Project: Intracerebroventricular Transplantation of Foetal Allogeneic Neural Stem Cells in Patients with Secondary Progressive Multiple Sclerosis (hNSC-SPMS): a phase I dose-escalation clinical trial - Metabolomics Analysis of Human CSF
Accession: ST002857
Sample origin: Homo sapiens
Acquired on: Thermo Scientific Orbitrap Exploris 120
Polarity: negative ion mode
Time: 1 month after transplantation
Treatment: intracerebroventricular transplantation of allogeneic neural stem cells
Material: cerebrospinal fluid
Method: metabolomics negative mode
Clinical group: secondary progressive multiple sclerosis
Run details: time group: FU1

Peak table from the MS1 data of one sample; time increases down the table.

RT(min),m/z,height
3.66,766.539,1.1e5
3.67,316.074,6.5e5
3.67,857.093,4.4e5
3.67,169.035,2.7e5
3.67,150.009,1.4e6
3.67,388.096,6.9e5
3.67,99.926,6.7e5
3.67,315.058,5.0e5
3.67,573.127,4.7e5
3.67,226.062,4.2e5
3.67,92.022,4.1e5
3.67,717.105,3.9e5
3.67,581.050,3.5e5
3.67,159.942,3.0e5
3.67,825.183,1.7e5
3.67,581.104,1.7e5
3.67,846.205,1.7e5
3.68,118.933,1.1e6
3.68,298.046,1.1e6
3.68,299.099,7.5e5
3.68,800.197,6.9e5
3.68,389.094,5.6e5
3.68,241.039,5.2e5
3.68,521.083,4.6e5
3.68,820.212,4.1e5
3.68,809.192,3.6e5
3.68,211.046,3.6e5
3.68,576.162,3.3e5
3.68,317.072,3.1e5
3.68,285.065,3.0e5
3.68,277.051,2.2e5
3.68,577.161,2.2e5
3.68,119.933,1.9e5
3.68,847.224,1.9e5
3.68,583.159,1.5e5
3.68,817.212,1.3e6
3.68,91.021,9.8e5
3.68,243.053,8.8e5
3.68,275.054,3.3e5
3.68,227.022,2.8e5
3.68,781.094,2.6e5
3.68,931.131,2.5e5
3.68,321.063,1.9e5
3.68,869.612,1.8e5
3.68,845.207,1.8e5
3.68,339.200,1.4e5
3.68,371.138,1.4e5
3.68,299.044,7.4e5
3.68,74.991,5.9e5
3.68,365.164,3.4e5
3.68,824.184,3.3e5
3.68,74.990,2.8e5
3.68,93.001,1.9e5
3.69,582.159,4.8e5
3.69,167.040,4.1e5
3.69,801.161,3.4e5
3.69,93.019,2.5e5
3.69,523.134,2.2e5
3.69,465.110,2.1e5
3.69,253.075,2.1e5
3.69,783.093,2.1e5
3.69,390.095,1.7e5
3.69,929.132,2.9e5
3.69,227.059,2.7e5
3.69,146.912,1.0e5
3.70,893.156,8.0e5
3.70,896.155,4.1e5
3.70,214.859,2.1e5
3.70,932.131,1.5e5
3.70,522.083,1.4e5
3.70,82.954,4.7e5
3.70,65.015,4.7e5
3.71,299.081,1.9e5
3.71,655.069,1.4e5
3.71,748.148,1.2e6
3.71,523.062,4.1e5
3.71,745.118,3.6e5
3.72,655.123,4.9e5
3.72,656.069,1.2e5
3.72,895.155,5.0e5
3.72,641.107,3.7e5
3.72,93.021,1.5e5
3.72,368.265,1.2e5
3.73,879.086,5.3e5
3.73,761.150,5.0e5
3.73,763.148,2.5e5
3.73,574.109,1.6e5
3.73,418.344,1.2e5
3.73,653.089,1.1e5
3.73,535.135,1.0e5
3.73,815.179,7.8e4
3.73,824.145,3.7e5
3.73,825.146,3.4e5
3.73,599.061,2.1e5
3.73,594.376,1.4e5
3.73,817.158,1.3e5
3.73,717.105,1.2e5
3.73,107.923,1.1e5
3.73,132.923,1.1e5
3.73,718.106,9.0e4
